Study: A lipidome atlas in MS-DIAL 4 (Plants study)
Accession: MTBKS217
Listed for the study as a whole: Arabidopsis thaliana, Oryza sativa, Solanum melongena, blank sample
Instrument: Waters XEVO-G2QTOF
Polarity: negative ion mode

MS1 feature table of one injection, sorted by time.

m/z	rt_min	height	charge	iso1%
824.539	2.96	5.4e2	-	-
134.036	2.97	3.0e2	-	-
854.531	2.97	2.5e2	-	-
805.520	2.98	5.4e2	-	-
341.270	2.98	3.3e2	-	-
838.508	2.98	3.3e2	-	-
850.537	2.98	4.7e2	-	-
965.484	2.98	4.6e2	-	-
894.418	2.98	2.9e2	-	-
832.518	2.98	2.8e2	-	-
859.445	2.98	2.8e2	-	-
776.485	2.98	2.4e2	-	-
949.511	2.99	5.8e2	-	-
965.497	2.99	3.8e2	1	73
887.491	2.99	3.2e2	-	-
195.812	2.99	6.3e2	-	-
868.507	2.99	4.0e2	-	-
909.472	2.99	3.7e2	-	-
322.712	2.99	3.5e2	-	-
645.409	2.99	3.2e2	1	54
834.516	2.99	2.7e2	-	-
950.508	3.00	5.6e2	-	-
822.540	3.00	3.4e2	-	-
823.484	3.00	2.9e2	-	-
662.436	3.00	2.8e2	-	-
124.052	3.00	4.8e2	-	-
144.881	3.00	4.0e2	-	-
757.455	3.00	3.5e2	-	-
966.487	3.00	3.1e2	-	-
807.507	3.00	2.7e2	-	-
853.513	3.00	4.7e2	-	-
110.036	3.00	4.0e2	-	-
259.819	3.00	3.6e2	-	-
153.870	3.00	2.8e2	-	-
949.495	3.01	6.2e2	1	60
200.859	3.01	5.3e2	-	-
833.514	3.01	5.1e2	-	-
411.175	3.01	2.5e2	-	-
382.182	3.01	5.8e2	-	-
221.844	3.02	5.7e2	-	-
